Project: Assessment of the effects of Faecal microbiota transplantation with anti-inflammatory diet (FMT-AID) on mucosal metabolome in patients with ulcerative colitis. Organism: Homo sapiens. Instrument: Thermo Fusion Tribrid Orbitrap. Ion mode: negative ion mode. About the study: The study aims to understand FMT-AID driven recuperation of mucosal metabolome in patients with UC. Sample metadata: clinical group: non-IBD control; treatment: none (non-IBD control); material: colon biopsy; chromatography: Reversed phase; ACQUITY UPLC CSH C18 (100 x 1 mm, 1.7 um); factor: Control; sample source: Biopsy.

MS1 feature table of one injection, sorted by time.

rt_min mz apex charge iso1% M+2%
5.81 258.0385 7.7e4 - - -
5.81 206.0459 5.5e4 - - -
5.81 326.0260 3.3e4 - - -
5.81 234.0409 3.1e4 - - -
5.81 434.0261 2.7e4 - - -
5.81 228.0279 2.1e4 - - -
5.81 236.0566 1.1e4 - - -
5.81 174.0560 1.1e4 - - -
5.81 423.0019 8.2e3 - - -
5.81 134.8648 7.1e3 - - -
5.81 353.9959 6.5e3 - - -
5.81 367.0104 6.1e3 - - -
5.81 320.0626 5.5e3 - - -
5.84 91.0130 3.2e4 - - -
5.84 316.5319 1.3e4 - - -
5.84 194.0459 1.3e4 - - -
5.84 132.8677 9.8e3 - - -
5.84 155.0349 9.7e3 - - -
5.84 174.9603 7.3e3 - - -
5.84 73.0293 7.2e3 - - -
5.84 127.0035 7.1e3 - - -
5.84 205.0871 6.6e3 - - -
5.84 427.8587 6.1e3 - - -
5.87 624.2640 2.3e4 - - -
5.87 350.1360 1.7e4 - - -
5.87 169.0506 1.1e4 - - -
5.87 588.0753 7.0e3 - - -
5.90 681.2855 8.5e4 1 31 -
5.90 403.2201 5.0e4 - - -
5.90 410.1572 4.0e4 - - -
5.90 484.2027 2.7e4 - - -
5.90 142.9289 1.1e4 - - -
5.90 342.0598 9.0e3 - - -
5.93 91.0007 3.1e4 - - -
5.93 193.9519 1.2e4 - - -
5.93 656.3631 1.1e4 - - -
5.93 489.5715 9.0e3 - - -
5.93 252.9036 8.8e3 - - -
5.93 265.8511 7.4e3 - - -
5.93 628.0565 7.1e3 - - -
5.93 96.9613 6.7e3 - - -
5.93 259.0226 6.3e3 - - -
5.93 215.0926 6.1e3 - - -
5.96 146.9232 3.2e4 - - -
5.96 182.0458 2.3e4 - - -
5.96 93.0344 2.2e4 - - -
5.96 515.2838 1.5e4 - - -
5.96 342.1672 1.1e4 - - -
5.96 139.0399 8.2e3 - - -
5.96 137.9910 7.0e3 - - -
5.96 309.8566 6.1e3 - - -
5.99 335.8911 6.0e4 - - -
5.99 138.0559 5.5e4 - - -
5.99 281.1120 4.1e4 - - -
5.99 189.0768 1.3e4 - - -
5.99 162.9337 9.8e3 - - -
5.99 139.0035 8.6e3 - - -
5.99 175.0975 8.5e3 - - -
5.99 173.1183 7.4e3 - - -
6.02 254.9171 1.9e4 - - -
6.02 325.9013 7.1e3 - - -
6.02 232.9319 6.7e3 - - -
6.02 204.9667 6.3e3 - - -
6.05 215.0827 2.5e4 - - -
6.05 316.8875 1.3e4 - - -
6.08 289.0654 5.9e4 - - -
6.08 104.9537 2.2e4 - - -
6.08 566.0517 1.5e4 - - -
6.08 205.9327 7.3e3 - - -
6.08 208.9343 7.1e3 - - -
6.08 253.9189 6.7e3 - - -
6.08 84.9905 6.7e3 - - -
6.08 446.0723 5.9e3 - - -
6.11 166.9243 1.7e4 - - -
6.11 385.8739 1.2e4 - - -
6.11 190.9461 9.1e3 - - -
6.11 89.0341 8.2e3 - - -
6.11 91.2350 6.2e3 - - -
6.14 295.1400 2.1e4 - - -
6.14 607.0785 1.5e4 - - -
6.14 421.8837 9.5e3 - - -
6.14 174.9603 9.5e3 - - -
6.14 184.9930 9.1e3 - - -
6.14 784.1506 7.5e3 - - -
6.14 202.9610 7.4e3 - - -
6.14 279.8569 5.8e3 - - -
6.17 288.0526 1.7e4 - - -
6.17 460.1076 1.5e4 - - -
6.17 377.0700 7.3e3 - - -
6.17 330.8994 7.3e3 - - -
6.17 114.0559 6.4e3 - - -
6.17 131.9474 5.3e3 - - -
6.20 91.0014 3.4e4 - - -
6.20 218.9824 2.0e4 - - -
6.20 112.9720 1.1e4 - - -
6.20 99.0450 1.0e4 - - -
6.20 194.9898 9.9e3 - - -
6.20 116.9142 9.9e3 - - -
6.20 174.9301 7.9e3 - - -
6.20 215.8686 5.5e3 - - -
6.23 90.9939 5.6e4 - - -
6.23 91.0137 3.0e4 - - -
6.23 119.9468 2.4e4 - - -
6.23 145.9235 2.1e4 - - -
6.23 140.0352 1.5e4 - - -
6.23 89.0149 1.3e4 - - -
6.23 359.8712 1.1e4 - - -
6.23 90.9962 9.5e3 - - -
6.23 327.8594 7.8e3 - - -
6.23 248.9096 6.0e3 - - -
6.26 211.0613 1.3e4 - - -
6.26 413.2045 1.2e4 - - -
6.26 322.9045 9.1e3 - - -
6.26 196.0616 5.8e3 - - -
6.26 219.8455 4.9e3 - - -
6.29 196.9854 1.9e4 - - -
6.29 201.0769 1.2e4 - - -
6.29 90.9951 1.0e4 - - -
6.29 156.0301 9.7e3 - - -
6.29 248.0777 7.9e3 - - -
6.29 233.1032 7.3e3 - - -
6.29 195.9891 7.1e3 - - -
6.29 297.9008 5.8e3 - - -
6.32 178.9777 5.4e4 - - -
6.32 315.0965 1.6e4 - - -
6.32 169.9917 1.2e4 - - -
6.32 320.0754 8.2e3 - - -
6.32 197.9633 6.7e3 - - -
6.32 337.8885 5.5e3 - - -
6.32 181.0506 5.1e3 - - -
6.32 252.9165 5.0e3 - - -
6.35 184.9159 3.2e4 - - -
6.35 203.0925 2.5e4 - - -
6.35 172.0978 1.9e4 - - -
6.35 314.2088 1.3e4 - - -
6.35 174.9604 1.0e4 - - -
6.35 263.1403 8.9e3 - - -
6.35 427.8587 6.1e3 - - -
6.35 249.9640 5.9e3 - - -
6.35 196.8851 5.4e3 - - -
6.35 379.9221 4.9e3 - - -
6.38 414.2137 1.6e4 - - -
6.38 263.1039 1.0e4 - - -
6.38 324.8824 7.1e3 - - -
6.41 177.9570 2.1e4 - - -
6.41 170.0458 1.3e4 - - -
6.41 544.2738 8.7e3 - - -
6.41 220.0253 7.8e3 - - -
6.41 139.0148 7.4e3 - - -
6.41 286.1775 7.0e3 - - -
6.41 439.8886 6.7e3 - - -
6.41 314.8741 6.3e3 - - -
6.41 204.9667 6.2e3 - - -
6.43 320.8865 9.5e3 - - -
6.43 173.1183 7.7e3 - - -
6.43 312.0856 7.0e3 - - -
6.46 565.0481 8.7e4 - - -
6.46 176.9603 1.8e4 - - -
6.46 375.8781 1.7e4 - - -
6.46 189.1132 1.4e4 - - -
6.46 437.8486 9.4e3 - - -
6.46 384.8751 8.2e3 - - -
6.46 111.0450 7.3e3 - - -
6.46 161.0818 6.6e3 - - -
6.46 234.9119 6.4e3 - - -
6.46 426.0224 5.0e3 - - -
6.49 91.0130 4.0e4 - - -
6.49 243.9470 1.6e4 - - -
6.49 318.1461 1.1e4 - - -
6.49 268.8686 9.7e3 - - -
6.49 385.8679 8.0e3 - - -
6.49 174.8871 7.8e3 - - -
6.49 520.9107 7.0e3 - - -
6.49 351.9049 7.0e3 - - -
6.49 201.9061 6.9e3 - - -
6.49 174.9819 6.8e3 - - -
6.49 114.0559 6.4e3 - - -
6.49 146.9829 5.9e3 - - -
6.49 327.9214 5.4e3 - - -
6.49 179.0713 5.3e3 - - -
6.52 90.9934 3.4e4 - - -
6.52 239.0562 1.3e4 - - -
6.52 208.9346 8.6e3 - - -
6.52 163.8973 7.4e3 - - -
6.52 181.9766 7.0e3 - - -
6.52 205.0871 6.1e3 - - -
6.52 202.9610 6.0e3 - - -
6.55 102.9566 6.2e4 - - -
6.55 304.9141 6.2e4 - - -
6.55 697.3928 1.2e4 - - -
6.55 450.0803 1.1e4 - - -
6.55 587.0301 1.1e4 - - -
6.55 162.9336 9.6e3 - - -
6.55 265.8511 7.4e3 - - -
6.55 195.0663 5.8e3 - - -
6.55 343.1990 5.4e3 - - -
6.58 146.9232 3.6e4 - - -
6.58 421.0132 2.6e4 - - -
6.58 243.1715 1.6e4 - - -
6.58 375.1299 1.6e4 - - -
6.58 438.0033 1.3e4 - - -
6.58 176.9520 1.2e4 - - -
6.58 212.9976 7.8e3 - - -
6.61 312.1567 4.3e4 - - -
6.61 211.9181 1.3e4 - - -
6.61 141.0556 1.2e4 - - -
6.61 205.0354 9.9e3 - - -
6.61 395.0598 7.9e3 - - -
6.61 184.9503 5.8e3 - - -
6.64 327.0723 7.5e4 1 17 -
6.64 758.8694 6.4e4 2 71 -
6.64 91.0132 4.4e4 - - -
6.64 112.9990 2.4e4 - - -
6.64 178.0509 2.1e4 - - -
6.64 179.0560 2.1e4 - - -
6.64 339.1662 1.7e4 - - -
6.64 231.8714 7.7e3 - - -
6.64 167.0713 6.8e3 - - -
6.64 394.8913 6.8e3 - - -
6.64 102.9486 6.1e3 - - -
6.67 389.0411 3.6e4 - - -
6.67 402.1343 2.7e4 - - -
6.67 406.0312 2.0e4 - - -
6.67 661.7828 1.8e4 - - -
6.67 174.9514 1.7e4 - - -
6.67 379.0123 1.4e4 - - -
6.67 91.2348 9.3e3 - - -
6.67 90.7731 8.7e3 - - -
6.67 155.0712 7.5e3 - - -
6.67 244.9479 6.7e3 - - -
6.70 818.8908 2.3e4 - - -
6.70 502.1182 8.7e3 - - -
6.70 109.0293 4.9e3 - - -
6.73 256.0804 2.3e4 - - -
6.73 162.9338 1.2e4 - - -
6.73 277.8769 7.2e3 - - -
6.76 149.0243 4.4e4 - - -
6.76 181.0482 4.0e4 - - -
6.76 456.2467 3.1e4 - - -
6.76 332.1254 2.1e4 - - -
6.76 249.0359 1.4e4 - - -
6.76 376.1515 1.3e4 - - -
6.76 243.0188 1.2e4 - - -
6.76 458.0778 1.2e4 - - -
6.76 132.0123 6.5e3 - - -
6.76 170.8332 5.6e3 - - -
6.79 233.1032 8.6e3 - - -
6.79 336.8909 7.4e3 - - -
6.79 190.9460 6.9e3 - - -
6.79 208.0544 6.7e3 - - -
6.79 249.9640 5.8e3 - - -
6.82 146.9611 4.9e4 - - -
6.82 209.0851 1.5e4 - - -
6.82 272.9673 1.2e4 - - -
6.82 250.0723 8.1e3 - - -
6.82 131.9473 6.7e3 - - -
6.82 218.0493 6.4e3 - - -
6.82 105.0192 6.1e3 - - -
6.82 134.8648 6.0e3 - - -
6.85 413.2044 5.7e4 1 22 -
6.85 91.0047 4.9e4 - - -
6.85 91.0129 4.2e4 - - -
6.85 121.9439 1.1e4 - - -
6.85 326.2088 1.1e4 - - -
6.85 241.1195 8.0e3 - - -
6.85 403.8787 7.6e3 - - -
6.85 315.8336 5.0e3 - - -
6.88 146.9232 3.7e4 - - -
6.88 385.2459 3.1e4 - - -
6.88 215.0926 1.8e4 - - -
6.88 259.9338 1.3e4 - - -
6.88 327.1174 1.1e4 - - -
6.88 232.9319 7.1e3 - - -
6.88 143.9338 6.3e3 - - -
6.88 163.9413 5.8e3 - - -
6.88 170.9442 4.8e3 - - -
6.91 678.2965 4.2e4 1 24 -
6.91 178.9490 3.0e4 - - -
6.91 243.1716 1.9e4 - - -
6.91 305.0183 8.6e3 - - -
6.91 112.9831 8.2e3 - - -
6.91 185.0220 5.5e3 - - -
6.94 196.9853 1.6e4 - - -
6.94 213.0769 6.7e3 - - -
6.94 259.0226 6.7e3 - - -
6.94 139.0148 6.4e3 - - -
6.97 438.5667 1.3e4 - - -
6.97 344.1829 1.2e4 - - -
6.97 141.0192 1.2e4 - - -
6.97 398.8868 5.9e3 - - -
7.00 154.0145 2.1e4 - - -
7.00 222.9502 1.3e4 - - -
7.00 784.1506 7.8e3 3 185 -
7.00 224.9993 6.8e3 - - -
7.00 187.0612 6.4e3 - - -
7.00 104.9288 5.7e3 - - -
7.00 179.0713 5.5e3 - - -
7.03 394.1622 6.6e4 1 22 -
7.03 146.9232 3.7e4 - - -
7.03 316.1880 2.1e4 - - -
7.03 174.9607 9.8e3 - - -
7.03 153.0031 7.0e3 - - -
7.03 283.9134 6.9e3 - - -
7.03 379.9221 6.7e3 - - -
7.03 288.9366 6.4e3 - - -
7.03 201.9061 6.2e3 - - -
7.03 170.9862 4.9e3 - - -
7.06 256.9553 3.1e4 - - -
7.06 174.0020 2.7e4 - - -
7.06 383.1925 1.4e4 - - -
7.06 137.0355 7.5e3 - - -
7.06 176.0353 7.3e3 - - -
7.06 146.9829 6.8e3 - - -
7.06 143.9352 6.1e3 - - -
7.09 363.1201 2.4e4 - - -
7.09 576.8641 1.1e4 - - -
7.09 358.1986 1.0e4 - - -
7.09 330.9209 8.5e3 - - -
7.09 394.8914 8.0e3 - - -
7.09 203.0867 7.1e3 - - -
7.09 327.9213 6.1e3 - - -
7.12 241.1195 7.9e4 1 11 -
7.12 90.9937 4.4e4 - - -
7.12 233.0068 2.5e4 - - -
7.12 324.5294 1.2e4 - - -
7.12 209.0456 9.2e3 - - -
7.12 181.9917 7.3e3 - - -
7.14 135.0450 1.7e4 - - -
7.14 606.2534 1.7e4 - - -
7.14 150.9826 9.1e3 - - -
7.14 171.9469 8.8e3 - - -
7.14 138.9801 7.5e3 - - -
7.14 102.9486 5.7e3 - - -
7.14 411.9827 5.4e3 - - -
7.14 137.9910 5.4e3 - - -
7.14 190.9461 5.3e3 - - -
7.17 158.0822 6.6e4 - - -
7.17 421.1368 2.2e4 - - -
7.17 196.9854 1.7e4 - - -
7.17 375.1310 1.2e4 - - -
7.17 286.9699 9.8e3 - - -
7.17 130.9835 5.7e3 - - -
7.17 170.8332 5.2e3 - - -
7.20 586.2521 3.5e4 2 59 -
7.20 215.9218 1.8e4 - - -
7.20 325.5372 1.0e4 - - -
7.20 520.9105 7.7e3 - - -
7.20 374.9066 5.9e3 - - -
7.20 164.0716 5.2e3 - - -
7.23 175.9594 4.5e4 - - -
7.23 199.0588 4.0e4 - - -
7.23 206.9727 3.2e4 - - -
7.23 373.2095 2.5e4 - - -
7.23 216.0490 2.5e4 - - -
7.23 257.1032 1.4e4 - - -
7.23 401.2043 1.3e4 - - -
7.23 289.9343 1.1e4 - - -
7.23 659.2537 1.0e4 - - -
7.23 261.0295 8.0e3 - - -
7.23 652.0814 7.0e3 - - -
7.23 286.9085 5.5e3 - - -
7.26 293.1145 2.4e4 - - -
7.26 228.9603 1.5e4 - - -
7.26 327.8594 8.8e3 - - -
7.26 85.0293 8.6e3 - - -
7.26 243.1352 8.5e3 - - -
7.26 161.0818 7.9e3 - - -
7.26 150.9806 7.9e3 - - -
7.26 181.0506 7.4e3 - - -
7.26 292.9869 5.5e3 - - -
7.29 460.2416 6.3e4 1 19 -
7.29 495.2100 4.0e4 1 18 -
7.29 193.0142 1.5e4 - - -
7.29 184.9930 7.3e3 - - -
7.29 197.9632 7.0e3 - - -
7.32 196.9851 1.7e4 - - -
7.32 427.2189 1.6e4 - - -
7.32 73.0293 6.0e3 - - -
7.35 746.3377 1.8e4 - - -
7.35 701.3007 9.8e3 - - -
7.35 195.9892 7.7e3 - - -
7.35 377.1358 5.9e3 - - -
7.35 115.0035 5.9e3 - - -
7.38 744.3905 7.2e4 1 32 -
7.38 528.2679 2.2e4 - - -
7.38 306.9378 1.7e4 - - -
7.38 506.1895 1.0e4 - - -
7.38 448.1463 1.0e4 - - -
7.38 116.9424 6.7e3 - - -
7.38 174.9817 5.9e3 - - -
7.38 95.0249 5.2e3 - - -
7.41 436.1728 3.0e4 - - -
7.41 203.0925 2.8e4 - - -
7.41 145.0504 2.2e4 - - -
7.41 922.4650 1.4e4 - - -
7.41 225.1133 7.6e3 - - -
7.41 177.0557 5.5e3 - - -
7.44 845.8873 8.5e4 2 100 -
7.44 208.0616 2.7e4 - - -
7.44 277.1559 1.6e4 - - -
